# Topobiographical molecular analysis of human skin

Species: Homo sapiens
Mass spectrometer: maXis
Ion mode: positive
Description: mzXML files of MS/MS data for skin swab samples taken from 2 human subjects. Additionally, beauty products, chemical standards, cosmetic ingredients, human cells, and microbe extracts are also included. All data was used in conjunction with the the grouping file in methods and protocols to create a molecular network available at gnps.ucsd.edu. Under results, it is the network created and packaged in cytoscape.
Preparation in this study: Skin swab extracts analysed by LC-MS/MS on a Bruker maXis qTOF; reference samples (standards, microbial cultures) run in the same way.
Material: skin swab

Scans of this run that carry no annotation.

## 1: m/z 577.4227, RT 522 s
(115.1101) 12; (117.0908) 10; (173.1521) 40; (175.1307) 8; (231.1937) 17; (243.1782) 8; (261.1073) 7; (269.7152) 11; (270.2140) 7; (272.1943) 12
(299.2450) 11; (327.7567) 9; (337.1046) 20; (338.1064) 9; (365.1302) 8; (568.9314) 100; (569.4320) 83; (569.9331) 22; (570.4339) 12; (571.4066) 17
(571.9129) 17; (572.4119) 9

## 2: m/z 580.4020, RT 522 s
(115.1108) 26; (117.0879) 13; (173.1514) 24; (175.1297) 10; (231.1929) 13; (249.2080) 13; (269.7156) 17; (270.2191) 10; (327.7572) 11; (330.2356) 11
(337.0947) 11; (356.7771) 11; (405.3239) 11; (568.9321) 62; (569.4337) 52; (569.9324) 37; (571.4097) 22; (571.9144) 24; (572.4023) 16; (577.4449) 96
(577.9476) 100; (578.4469) 46

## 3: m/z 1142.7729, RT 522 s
(105.0332) 36; (115.1094) 30; (117.0866) 30; (132.0832) 35; (157.0646) 39; (174.1208) 33; (196.1248) 38; (209.1284) 35; (339.2418) 33; (342.2328) 32
(370.0367) 32; (391.2207) 32; (430.3772) 32; (500.2708) 36; (534.3722) 30; (645.4970) 32; (654.4686) 33; (716.4733) 41; (1137.8707) 99; (1138.8723) 100
(1139.8627) 74; (1140.8656) 80

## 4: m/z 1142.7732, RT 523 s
(115.0389) 26; (171.0933) 28; (174.1550) 27; (184.0758) 29; (190.1210) 29; (249.2108) 27; (267.1096) 27; (334.1705) 27; (354.1591) 26; (473.0119) 28
(569.4487) 28; (574.4293) 27; (631.5552) 28; (649.4624) 27; (786.5656) 28; (870.5142) 27; (1023.3890) 28; (1046.3816) 27; (1137.8706) 72; (1138.8662) 100
(1139.8658) 51; (1140.8522) 40

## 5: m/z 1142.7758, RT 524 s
(143.0811) 12; (157.0970) 11; (173.1489) 12; (174.1550) 12; (213.1573) 14; (230.1230) 13; (231.2040) 12; (268.2616) 12; (277.1786) 13; (307.0125) 12
(328.9400) 13; (331.1722) 12; (337.1011) 16; (383.3839) 17; (412.0012) 13; (558.4913) 15; (659.3863) 12; (800.3604) 13; (1137.8585) 29; (1138.8702) 100
(1139.8662) 33; (1140.4177) 12

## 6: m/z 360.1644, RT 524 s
(105.0321) 26; (106.0352) 6; (163.0739) 100; (164.0791) 17; (345.3401) 5

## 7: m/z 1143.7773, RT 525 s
(133.0677) 6; (165.0651) 8; (165.1571) 7; (166.0756) 8; (191.1728) 7; (195.1101) 9; (202.0184) 7; (213.1400) 9; (316.1651) 7; (337.1107) 13
(343.1422) 7; (355.1896) 7; (365.1250) 16; (424.3484) 8; (467.3312) 6; (599.3080) 6; (1085.2355) 7; (1101.0311) 7; (1139.8312) 9; (1139.8693) 10
(1140.7985) 14; (1141.8191) 100

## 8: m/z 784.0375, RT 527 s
(117.0890) 16; (137.1300) 5; (143.1073) 6; (163.0696) 5; (215.1503) 6; (253.0709) 6; (291.2346) 6; (337.1061) 10; (338.1106) 8; (365.1342) 100
(366.1375) 48; (367.1471) 5; (368.1273) 5; (423.3435) 5; (441.2892) 8; (442.2963) 6; (772.5969) 8; (780.5950) 30; (780.6918) 6; (781.0936) 34
(781.5924) 27; (782.0859) 24

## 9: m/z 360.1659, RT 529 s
(105.0321) 32; (163.0736) 100; (164.0774) 30

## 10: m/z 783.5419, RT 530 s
(115.1092) 5; (117.0898) 11; (173.1513) 14; (176.1308) 5; (337.1070) 11; (338.1049) 4; (345.1925) 4; (365.1345) 100; (366.1353) 22; (367.1422) 5
(618.5777) 4; (768.5912) 7; (780.5924) 66; (781.0922) 73; (781.5944) 43

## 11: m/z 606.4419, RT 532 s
(115.1092) 44; (145.0497) 33; (173.1535) 70; (174.1565) 29; (231.1895) 32; (249.1578) 30; (261.1116) 35; (265.1468) 39; (267.1500) 51; (269.7184) 30
(272.1943) 33; (305.2071) 31; (330.2284) 34; (365.1318) 98; (366.1353) 63; (597.9529) 97; (598.4583) 100; (598.9540) 59; (600.4252) 60; (600.9527) 46
(603.4893) 32; (604.4265) 36

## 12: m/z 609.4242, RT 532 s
(115.1102) 10; (167.1018) 9; (173.1511) 25; (233.1649) 9; (269.7200) 16; (270.2223) 8; (295.2244) 8; (365.1370) 15; (366.1471) 9; (369.2617) 12
(423.3596) 71; (424.3621) 16; (597.9507) 10; (598.4568) 18; (598.9523) 16; (600.4348) 10; (600.9304) 14; (601.4342) 11; (606.3561) 9; (606.4659) 60
(606.9650) 100; (607.4670) 80

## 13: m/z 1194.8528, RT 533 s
(99.0867) 65; (115.1052) 51; (135.0033) 54; (173.1515) 100; (210.1117) 57; (217.0762) 51; (283.8381) 54; (284.1530) 57; (289.2057) 51; (289.2347) 59
(291.2039) 54; (319.1910) 68; (365.1328) 86; (381.3584) 54; (498.2910) 51; (535.4161) 57; (598.9669) 57; (602.4753) 57; (630.4225) 62; (897.6006) 54
(993.6284) 68; (1192.8932) 84

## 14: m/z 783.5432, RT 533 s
(115.1090) 11; (117.0883) 6; (173.1528) 10; (175.1282) 6; (231.1950) 6; (365.1332) 100; (366.1354) 10; (471.3486) 12; (472.3482) 5; (765.5595) 5
(772.0667) 5; (772.5831) 7; (773.6027) 7; (779.4291) 5; (780.5934) 76; (780.8085) 5; (781.0963) 80; (781.5954) 29

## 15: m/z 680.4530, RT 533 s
(109.1001) 6; (251.0457) 6; (261.1095) 7; (283.2598) 6; (284.2711) 9; (307.1077) 7; (327.0732) 29; (337.1016) 73; (338.1044) 14; (365.1339) 100
(366.1350) 12; (367.1315) 9; (383.1393) 16; (384.1385) 5; (439.2009) 21; (440.2004) 8; (495.2673) 17; (496.2603) 6; (607.3878) 6; (663.4534) 48
(664.4543) 21; (665.4636) 12

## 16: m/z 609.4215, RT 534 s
(115.1104) 9; (117.0892) 11; (173.1511) 14; (174.1557) 5; (231.1929) 10; (233.1712) 6; (269.7169) 6; (270.2271) 5; (299.2370) 6; (365.1316) 6
(405.3213) 4; (423.3673) 6; (597.9544) 14; (598.4543) 21; (598.9556) 11; (599.4554) 6; (600.4305) 9; (601.4222) 5; (606.4657) 100; (606.9666) 93
(607.4682) 38

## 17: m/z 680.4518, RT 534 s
(251.0453) 6; (261.1071) 8; (307.1088) 11; (327.0767) 30; (328.0814) 13; (337.1041) 61; (338.1026) 8; (365.1333) 100; (366.1370) 42; (367.1428) 7
(383.1389) 43; (384.1471) 11; (439.1979) 34; (440.2103) 12; (495.2635) 16; (496.2614) 7; (607.3884) 6; (608.3818) 10; (663.4513) 46; (664.4531) 27
(665.4614) 7; (677.4554) 6

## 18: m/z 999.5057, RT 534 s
(307.7442) 4; (335.1819) 5; (336.2324) 4; (337.1017) 100; (338.1061) 24; (339.1078) 6; (365.1322) 7; (591.4484) 4; (685.4338) 15; (686.4310) 14

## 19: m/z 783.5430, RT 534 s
(115.1108) 6; (173.1523) 14; (233.1729) 6; (337.1016) 4; (365.1331) 100; (366.1361) 20; (367.1408) 10; (772.0865) 6; (773.0784) 6; (780.5925) 45
(781.0929) 55; (781.5979) 36

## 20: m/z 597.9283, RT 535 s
(115.1094) 24; (117.0884) 20; (173.1517) 100; (175.1367) 17; (191.1643) 15; (214.1547) 14; (231.1939) 58; (233.1721) 39; (234.1746) 14; (243.1748) 17
(269.7128) 16; (270.2198) 24; (295.1894) 38; (298.7382) 37; (317.1641) 18; (327.7652) 21; (347.2795) 23; (356.7852) 14; (398.3823) 13; (405.3160) 17
(419.3018) 14; (595.4384) 13

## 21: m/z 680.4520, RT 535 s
(251.0412) 10; (261.1069) 14; (283.2615) 9; (307.1076) 7; (327.0769) 23; (328.0783) 10; (337.1029) 58; (338.1031) 12; (365.1328) 100; (366.1371) 21
(367.1388) 7; (383.1382) 47; (384.1399) 21; (439.2016) 47; (440.2021) 16; (495.2647) 24; (496.2681) 6; (607.3878) 16; (608.3918) 6; (663.4487) 87
(664.4548) 57; (665.4551) 15

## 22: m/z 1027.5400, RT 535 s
(243.0961) 5; (365.1337) 100; (366.1357) 17; (367.1406) 5; (496.2663) 5; (664.4563) 5; (685.4366) 10; (686.4359) 7

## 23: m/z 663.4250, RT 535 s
(156.1141) 20; (163.0708) 35; (195.1430) 22; (251.0403) 40; (302.9187) 20; (325.1879) 22; (326.9989) 18; (327.0761) 68; (328.0949) 26; (365.1325) 92
(366.1284) 27; (383.1402) 100; (384.1401) 23; (405.3169) 25; (437.3611) 20; (439.1952) 80; (440.1962) 41; (607.3860) 62; (608.3905) 43; (660.6106) 20
(661.4654) 41; (661.6100) 24

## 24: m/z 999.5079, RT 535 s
(337.1025) 100; (338.1053) 16; (685.4311) 25; (686.4494) 8

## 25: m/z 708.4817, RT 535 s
(327.0751) 9; (365.1316) 100; (366.1368) 26; (383.1374) 9; (439.1996) 10; (495.2644) 5; (607.3935) 5; (663.4500) 10; (664.4550) 9

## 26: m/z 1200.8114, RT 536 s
(116.1119) 20; (160.0762) 16; (227.1286) 15; (232.8936) 15; (315.0872) 16; (327.8227) 16; (361.1526) 17; (365.1366) 16; (534.3763) 15; (617.4060) 15
(645.8602) 18; (663.4298) 15; (664.4622) 22; (685.5516) 17; (730.7950) 19; (859.5681) 17; (960.6835) 16; (976.6541) 16; (1195.9037) 76; (1196.9135) 100
(1197.9174) 46; (1198.9010) 20

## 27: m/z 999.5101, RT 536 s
(337.1021) 100; (338.1050) 18; (339.1139) 6; (495.2531) 4; (685.4302) 18; (686.4363) 8

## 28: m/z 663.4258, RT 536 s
(146.0618) 12; (147.1146) 18; (233.1698) 12; (251.0452) 17; (252.0436) 11; (265.1928) 11; (323.1133) 12; (326.1617) 12; (327.0749) 100; (328.0793) 42
(329.0815) 13; (349.1968) 16; (365.1333) 50; (383.1350) 70; (384.1431) 42; (385.1411) 12; (439.1958) 97; (472.3723) 12; (495.2618) 14; (551.3143) 15
(607.3902) 79; (608.3895) 30

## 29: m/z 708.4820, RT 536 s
(251.0466) 7; (327.0751) 8; (328.0773) 6; (365.1336) 100; (366.1360) 24; (367.1409) 6; (383.1387) 11; (439.2000) 13; (440.2029) 10; (495.2664) 9
(607.3865) 4; (663.4520) 16; (664.4482) 9

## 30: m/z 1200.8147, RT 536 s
(195.1319) 33; (227.1286) 31; (365.1346) 47; (369.2413) 32; (495.2704) 51; (516.4625) 28; (536.3728) 36; (540.4674) 28; (551.3207) 36; (590.4572) 28
(606.4633) 29; (657.5385) 35; (686.4446) 51; (708.4922) 45; (708.5323) 28; (710.5226) 32; (786.6049) 31; (956.5161) 35; (1195.9010) 71; (1196.9153) 100
(1197.9010) 73; (1198.8082) 43

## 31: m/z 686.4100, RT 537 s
(125.0970) 56; (157.1242) 51; (233.1758) 65; (254.2198) 51; (259.1211) 51; (261.2062) 56; (262.2000) 56; (265.1410) 56; (267.1475) 51; (309.2771) 100
(328.0891) 63; (329.2714) 60; (384.1351) 84; (475.9222) 53; (521.5081) 56; (525.7664) 58; (609.3947) 53; (665.4716) 79; (682.5501) 74; (683.5619) 53
(684.6049) 79; (684.6252) 67

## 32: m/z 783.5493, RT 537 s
(115.1087) 5; (117.0898) 10; (173.1521) 20; (175.1289) 6; (232.1985) 5; (233.1725) 7; (298.7325) 7; (307.2490) 6; (337.1080) 4; (365.1334) 100
(366.1343) 23; (367.1433) 6; (405.3138) 6; (517.3666) 4; (547.3857) 4; (772.0718) 8; (773.0194) 4; (780.5889) 52; (780.6783) 6; (781.0933) 57
(781.5937) 23; (781.6799) 4

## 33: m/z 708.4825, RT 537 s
(327.0764) 6; (337.1017) 4; (365.1342) 100; (366.1384) 24; (367.1407) 5; (383.1385) 13; (439.1995) 15; (440.2047) 5; (495.2615) 14; (607.3919) 5
(663.4512) 34; (664.4565) 16

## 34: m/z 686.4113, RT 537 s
(107.9651) 54; (117.0910) 66; (149.1368) 68; (235.1385) 76; (243.2000) 63; (267.1558) 98; (267.2661) 56; (290.2515) 63; (293.2228) 56; (337.3113) 63
(411.4042) 54; (425.3563) 56; (440.1998) 71; (441.2015) 80; (505.4039) 59; (609.7000) 54; (636.4724) 54; (648.4659) 54; (666.4587) 98; (674.0219) 63
(683.4888) 100; (684.6278) 71

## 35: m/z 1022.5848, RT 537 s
(163.0731) 9; (365.1342) 100; (366.1367) 10; (383.1375) 6; (439.1988) 20; (440.2068) 5; (495.2646) 37; (496.2641) 11; (497.2790) 6; (551.3282) 5
(552.3441) 5; (607.3889) 7; (663.4529) 28; (664.4565) 19; (680.4662) 4; (685.4305) 13; (686.4388) 7; (708.5112) 5; (1019.7255) 7

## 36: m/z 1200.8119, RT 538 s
(147.0826) 32; (239.1062) 30; (250.9027) 32; (309.2769) 28; (365.1377) 55; (390.9930) 28; (495.2723) 28; (503.2831) 28; (506.3922) 34; (521.2184) 43
(541.4449) 30; (552.3340) 32; (605.4539) 30; (665.4536) 31; (708.5129) 51; (735.3178) 30; (815.5622) 35; (984.7558) 31; (1137.5864) 32; (1195.8922) 78
(1196.8944) 100; (1197.9045) 64

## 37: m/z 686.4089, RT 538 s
(132.9829) 53; (133.1021) 58; (135.1190) 60; (157.1184) 56; (233.1885) 60; (243.1537) 76; (291.7337) 69; (337.1071) 56; (339.2789) 53; (348.7482) 53
(375.2529) 53; (384.1477) 53; (385.1585) 56; (400.1271) 53; (411.3480) 53; (427.3517) 56; (603.4817) 64; (609.3935) 76; (652.5128) 69; (665.4572) 100
(668.5518) 58; (684.6243) 73

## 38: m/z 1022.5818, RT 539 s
(163.0739) 5; (283.2646) 7; (365.1350) 100; (366.1339) 13; (383.1365) 5; (384.1407) 5; (439.2016) 17; (440.2007) 4; (495.2632) 35; (496.2671) 16
(551.3269) 10; (607.3944) 5; (608.4039) 4; (663.4498) 34; (664.4544) 23; (665.4625) 6; (685.4365) 22; (1020.7502) 4

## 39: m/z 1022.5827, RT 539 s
(343.1516) 7; (365.1339) 100; (366.1365) 11; (439.2014) 10; (495.2639) 17; (496.2666) 10; (551.3224) 7; (552.3344) 4; (663.4503) 35; (664.4584) 15
(665.4539) 5; (685.4367) 7

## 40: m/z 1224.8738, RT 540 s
(135.1141) 10; (234.1819) 10; (242.8216) 10; (267.8838) 12; (291.2818) 9; (305.1700) 10; (309.2753) 100; (310.2774) 34; (332.9362) 9; (427.2810) 9
(557.4130) 9; (559.4569) 12; (561.4120) 13; (564.4455) 15; (564.4811) 10; (595.3616) 10; (621.7959) 9; (685.4304) 11; (686.4587) 9; (706.5191) 10
(855.6385) 10; (943.5133) 9

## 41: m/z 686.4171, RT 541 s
(95.0846) 82; (134.0669) 68; (135.1163) 71; (205.1041) 65; (210.0163) 65; (215.8766) 62; (243.9411) 65; (261.7173) 74; (267.1486) 85; (273.2072) 71
(290.7287) 74; (309.2753) 100; (335.2835) 74; (339.1535) 65; (367.1354) 62; (383.1186) 68; (399.2198) 65; (411.3529) 62; (431.2681) 76; (483.3852) 65
(683.0420) 68; (684.6401) 76

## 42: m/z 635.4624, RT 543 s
(175.1295) 27; (233.1700) 18; (241.9952) 15; (251.1167) 16; (269.7124) 15; (283.2611) 56; (284.2679) 25; (307.2313) 15; (325.1979) 25; (337.0996) 100
(338.1017) 20; (365.1300) 37; (597.9501) 15; (601.4362) 19; (626.9755) 49; (627.4755) 31; (627.9723) 30; (630.4572) 39; (632.5762) 26; (633.4352) 30
(633.4792) 36; (633.5346) 43

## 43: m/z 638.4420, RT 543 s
(101.0576) 10; (115.1137) 16; (151.1122) 11; (173.1510) 39; (175.1284) 12; (214.1568) 13; (231.1905) 13; (233.1705) 13; (311.2524) 16; (325.1937) 14
(337.1010) 23; (338.1066) 16; (365.1309) 13; (446.8316) 10; (626.9758) 20; (627.4770) 14; (627.9721) 17; (629.4720) 21; (635.4874) 98; (635.9897) 100
(636.4368) 18; (636.4921) 70

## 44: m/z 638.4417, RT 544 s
(115.1102) 20; (117.0881) 17; (118.0936) 8; (173.1513) 27; (228.1881) 9; (231.1939) 12; (269.7206) 13; (299.2317) 9; (322.1856) 9; (337.0987) 23
(338.1037) 20; (407.2936) 10; (619.4544) 11; (626.9801) 21; (627.9869) 21; (628.9666) 9; (629.4429) 11; (629.9510) 10; (630.4532) 12; (635.4896) 79
(635.9901) 100; (636.4908) 63

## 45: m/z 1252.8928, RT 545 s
(110.9541) 55; (117.0867) 63; (118.0957) 55; (121.0960) 58; (147.1163) 61; (173.1498) 100; (261.1070) 66; (317.1378) 71; (335.2260) 55; (366.1387) 61
(377.2310) 58; (396.9714) 87; (463.3608) 55; (529.3062) 66; (622.3817) 55; (677.4690) 87; (685.4928) 55; (703.3843) 55; (743.7412) 55; (976.9414) 63
(1116.0767) 66; (1150.6865) 63

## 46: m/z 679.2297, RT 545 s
(283.2612) 6; (337.1026) 37; (338.1055) 8; (365.1337) 100; (366.1343) 25; (677.4705) 5

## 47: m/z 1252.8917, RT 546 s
(115.1133) 74; (117.0876) 71; (175.1262) 74; (184.8911) 65; (255.2157) 68; (283.1442) 68; (289.2341) 71; (299.0482) 74; (307.1843) 81; (389.2245) 65
(414.7849) 68; (549.4583) 87; (571.4611) 77; (573.4257) 74; (587.4357) 74; (614.3950) 74; (656.4569) 68; (736.6204) 77; (788.3161) 68; (854.6499) 100
(961.6740) 68; (1219.0632) 77

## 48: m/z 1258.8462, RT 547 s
(219.1691) 26; (449.7854) 24; (453.7957) 24; (479.2277) 28; (503.3348) 26; (557.4187) 37; (599.4614) 30; (603.2985) 27; (627.5236) 33; (748.6373) 26
(798.6150) 24; (897.5740) 24; (959.2772) 26; (964.7406) 30; (1137.6964) 26; (1221.5219) 26; (1253.9487) 44; (1254.9336) 100; (1255.9025) 39; (1255.9564) 63
(1256.8877) 28; (1256.9528) 39

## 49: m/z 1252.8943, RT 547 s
(115.1101) 91; (117.0869) 100; (118.0910) 45; (171.1166) 51; (173.1502) 96; (191.0623) 47; (300.1978) 64; (307.2417) 51; (360.1706) 47; (407.3082) 53
(423.0988) 47; (455.7634) 53; (561.4350) 53; (603.4796) 66; (637.4290) 55; (637.4843) 49; (641.4560) 49; (717.6325) 47; (842.8157) 49; (1189.8368) 47
(1213.9745) 66; (1250.9518) 49

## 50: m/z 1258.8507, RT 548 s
(97.1025) 20; (115.1092) 18; (295.0530) 25; (295.2580) 22; (301.2010) 19; (333.8251) 19; (344.1694) 19; (411.3668) 18; (501.3478) 20; (533.4064) 20
(546.4078) 19; (590.4796) 19; (640.4543) 21; (640.9476) 19; (675.5538) 24; (761.5818) 22; (925.8364) 26; (1209.6350) 19; (1253.9452) 39; (1254.9535) 100
(1255.9558) 44; (1256.8781) 25

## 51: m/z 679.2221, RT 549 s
(267.1449) 4; (283.2608) 18; (284.2660) 7; (337.1035) 65; (338.1052) 11; (365.1332) 100; (366.1375) 20; (367.1501) 7; (383.1360) 4; (439.2058) 5
(676.6063) 9; (677.4214) 4; (677.6060) 5

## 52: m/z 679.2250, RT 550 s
(283.2610) 20; (337.1009) 46; (338.1099) 8; (365.1332) 100; (366.1357) 34; (367.1380) 5; (676.6074) 6; (677.6076) 5

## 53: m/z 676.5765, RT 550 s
(117.0886) 5; (213.1655) 4; (233.0755) 5; (233.1848) 4; (283.2620) 21; (284.2550) 7; (285.2796) 4; (316.1253) 7; (333.1681) 4; (335.1815) 4
(337.1027) 62; (338.1045) 8; (343.1476) 6; (365.1338) 100; (366.1372) 23; (605.4351) 4; (663.4523) 5; (674.5822) 6; (674.6368) 6

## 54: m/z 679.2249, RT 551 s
(109.0979) 6; (241.2162) 6; (283.2593) 16; (284.2593) 5; (337.1026) 36; (338.1065) 7; (365.1331) 100; (366.1357) 24; (367.1315) 4; (676.6040) 8
(677.5405) 4; (677.6087) 6

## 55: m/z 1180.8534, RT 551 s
(307.2524) 8; (309.2770) 100; (310.2787) 27; (323.2884) 7; (336.9457) 7; (337.1077) 8; (339.1023) 7; (365.1368) 19; (407.0197) 9; (455.3395) 7
(500.3961) 7; (505.0052) 7; (547.4478) 7; (591.2158) 10; (623.5070) 7; (626.2006) 8; (669.5529) 8; (675.4176) 7; (743.3387) 7; (882.5750) 8
(909.4859) 7; (919.6168) 7

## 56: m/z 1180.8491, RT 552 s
(95.0827) 7; (99.0411) 8; (107.0859) 8; (121.0981) 7; (123.1148) 14; (135.1164) 7; (141.0737) 7; (169.0994) 7; (244.1556) 7; (249.2487) 8
(255.2290) 7; (289.1378) 7; (309.2755) 100; (310.2802) 41; (323.2951) 7; (337.1007) 15; (337.3073) 8; (365.1345) 12; (375.2522) 7; (1101.8540) 8
(1177.7556) 7; (1178.7478) 8

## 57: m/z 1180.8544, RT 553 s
(119.0806) 6; (121.1024) 5; (133.0878) 5; (135.1141) 5; (273.0989) 5; (279.2343) 5; (307.2595) 5; (309.2763) 100; (310.2798) 27; (392.7240) 7
(441.2134) 5; (521.2222) 5; (554.4245) 5; (567.4250) 5; (618.4291) 5; (621.9494) 5; (702.4820) 5; (764.5693) 6; (969.6583) 6; (1143.6279) 5
(1177.6604) 5; (1177.7758) 5

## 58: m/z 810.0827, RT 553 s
(97.0665) 11; (117.0882) 16; (140.0648) 8; (161.1167) 8; (163.0734) 11; (173.1499) 16; (175.1322) 8; (177.0898) 11; (213.0496) 12; (231.1942) 24
(233.1664) 10; (255.2250) 10; (283.2604) 41; (284.2637) 16; (289.2527) 12; (327.2939) 9; (337.0974) 10; (365.1327) 100; (366.1368) 24; (445.3196) 14
(475.2936) 10; (496.3662) 11

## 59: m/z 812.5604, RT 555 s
(129.0572) 10; (173.1508) 13; (233.1757) 10; (265.1497) 9; (284.2674) 18; (337.0976) 25; (359.9561) 13; (365.1342) 100; (366.1349) 22; (367.1395) 14
(386.2931) 10; (418.2307) 11; (425.2696) 10; (541.3574) 12; (647.4714) 11; (796.6034) 11; (797.6226) 11; (808.6421) 10; (808.6868) 13; (809.6086) 69
(810.1136) 72; (810.6154) 34

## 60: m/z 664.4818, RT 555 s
(115.1112) 21; (160.1367) 24; (173.1522) 38; (234.8610) 24; (269.7223) 21; (283.2644) 30; (307.1866) 33; (325.1985) 34; (337.1050) 35; (365.1331) 100
(366.1382) 32; (385.8012) 36; (395.3622) 34; (433.3438) 23; (655.9927) 39; (656.4991) 45; (656.9956) 28; (658.4758) 42; (661.4561) 39; (661.6103) 43
(662.4780) 29; (662.5582) 26

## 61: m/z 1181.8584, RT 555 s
(108.0849) 7; (111.1153) 5; (123.1171) 5; (125.0905) 5; (137.1346) 9; (149.1294) 5; (213.1572) 5; (261.2515) 5; (273.2504) 5; (299.2588) 5
(309.2764) 100; (310.2800) 30; (335.3022) 5; (338.8868) 8; (354.3093) 6; (365.1332) 9; (366.1496) 5; (521.9946) 5; (615.4963) 6; (732.5416) 5
(974.5872) 5; (1152.3524) 5

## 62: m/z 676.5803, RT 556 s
(241.2165) 6; (283.2612) 16; (284.2617) 5; (285.2683) 5; (337.1035) 35; (338.1055) 6; (343.1574) 6; (365.1341) 100; (366.1374) 20; (477.3741) 5
(663.4846) 4; (673.5176) 5; (674.6035) 6

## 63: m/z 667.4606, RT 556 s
(115.1115) 15; (173.1527) 13; (231.1982) 12; (232.1905) 6; (295.2894) 6; (298.7239) 6; (325.1928) 14; (337.1020) 9; (352.2690) 6; (365.1345) 14
(366.1342) 13; (385.8168) 6; (656.0031) 16; (656.4974) 12; (657.0071) 12; (658.4750) 12; (659.4831) 7; (663.4677) 8; (663.5475) 11; (664.5062) 100
(665.0089) 79; (665.5083) 36
